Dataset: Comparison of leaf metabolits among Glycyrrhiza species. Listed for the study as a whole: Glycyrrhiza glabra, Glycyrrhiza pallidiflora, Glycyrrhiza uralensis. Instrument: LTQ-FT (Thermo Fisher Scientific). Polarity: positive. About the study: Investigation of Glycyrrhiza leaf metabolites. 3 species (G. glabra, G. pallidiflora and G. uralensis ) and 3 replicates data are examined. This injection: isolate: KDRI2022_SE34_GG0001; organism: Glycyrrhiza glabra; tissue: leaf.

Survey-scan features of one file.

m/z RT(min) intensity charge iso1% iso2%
609.287 5.04 1.6e6 - - -
280.993 5.15 2.5e5 1 11 19
265.016 5.18 2.6e5 1 17 36
374.809 5.59 2.1e5 - - -
542.732 5.64 1.9e5 1 8 67
626.693 5.64 1.8e5 1 16 53
458.770 5.64 1.8e5 1 8 49
710.655 5.64 1.5e5 1 14 74
290.847 5.66 2.1e5 - - -
374.809 5.69 2.8e5 - - -
290.848 5.71 2.0e5 - - -
564.214 6.11 1.4e5 - - -
681.232 6.30 5.6e5 1 20 -
527.159 6.30 2.0e5 1 16 -
519.178 6.33 8.4e5 1 16 2
861.296 6.33 2.1e5 - - -
519.160 6.33 1.6e5 1 15 -
522.203 6.33 1.5e5 1 20 -
702.267 6.41 2.5e5 - - -
360.150 6.44 4.7e5 1 12 3
325.113 6.44 2.9e5 1 9 -
365.106 6.44 2.8e5 1 10 -
381.080 6.44 1.5e5 1 13 -
264.072 6.50 2.4e5 1 13 -
458.187 6.53 3.0e5 1 23 -
365.106 6.58 2.2e5 - - -
707.222 6.58 2.0e5 1 27 -
275.103 6.67 1.5e5 - - -
471.096 6.83 2.6e5 1 16 -
457.117 6.89 1.8e5 - - -
662.214 7.01 4.2e5 1 22 -
641.191 7.17 1.7e5 1 17 7
376.038 7.47 1.5e5 1 19 83
314.145 9.77 1.7e5 1 14 -
641.191 13.55 2.1e5 1 17 8
321.099 13.55 1.9e5 2 27 -
376.038 17.39 1.5e5 1 15 -
595.145 18.08 3.3e5 1 44 6
627.190 19.41 2.0e5 1 22 3
303.108 19.41 1.9e5 1 19 -
376.038 20.57 1.6e5 1 20 -
577.167 20.76 1.7e5 1 25 -
409.187 20.83 8.1e5 1 30 2
409.176 20.83 1.6e5 1 29 -
205.097 20.85 8.3e5 1 1 -
205.094 20.85 3.6e5 1 13 -
205.096 20.85 3.2e5 1 4 -
246.124 20.85 1.5e5 1 16 -
573.266 20.94 2.6e5 1 25 -
376.038 21.02 1.5e5 - - -
467.189 21.22 2.2e5 1 17 -
376.038 21.22 1.8e5 1 18 -
462.234 21.22 1.5e5 - - -
883.210 21.25 2.2e5 1 48 13
623.159 21.86 2.7e5 1 25 -
323.074 21.86 2.7e5 1 19 -
579.150 21.96 7.7e5 1 30 6
376.038 22.13 1.9e5 - - -
613.177 22.16 4.7e5 1 30 5
635.159 22.16 1.5e5 1 25 4
376.038 22.33 1.7e5 1 21 -
773.214 22.94 1.6e6 1 52 12
773.175 22.94 3.6e5 1 42 11
795.197 22.94 3.2e5 1 27 7
774.203 22.94 1.6e5 1 24 -
579.150 23.18 2.4e5 1 27 4
419.153 23.21 1.7e5 1 19 -
344.134 23.30 4.4e5 1 19 2
349.090 23.32 3.6e5 - - -
376.038 23.41 1.8e5 - - -
619.164 23.47 1.5e5 1 24 4
597.182 23.50 2.2e5 1 40 4
611.161 23.58 4.5e5 1 38 4
433.134 23.68 3.3e5 1 18 -
455.116 23.68 2.1e5 1 26 -
376.038 23.68 1.8e5 1 23 8
551.231 23.80 1.6e5 1 22 -
757.220 23.88 5.3e5 1 25 7
565.156 23.92 2.8e5 1 22 4
420.187 23.92 2.6e5 1 14 -
583.166 23.95 1.3e6 1 22 4
583.143 23.95 1.9e5 1 20 -
605.148 24.03 3.9e5 1 27 -
291.086 24.17 2.6e5 1 19 -
713.157 24.26 1.5e5 1 25 5
551.231 24.36 3.7e5 1 21 3
529.250 24.36 3.5e5 1 23 -
406.207 24.36 2.0e5 1 24 -
287.110 24.36 2.0e5 1 15 -
411.163 24.40 1.9e5 1 20 -
757.205 24.56 2.3e5 1 35 12
757.220 24.59 1.8e6 1 32 9
757.181 24.59 3.8e5 1 30 8
779.202 24.59 3.7e5 1 30 5
376.038 24.59 1.7e5 - - -
374.145 24.72 2.3e5 1 13 -
379.100 24.72 1.9e5 1 15 -
307.093 24.91 2.2e5 1 13 -
376.039 25.02 1.9e5 - - -
787.230 25.08 3.2e5 1 32 11
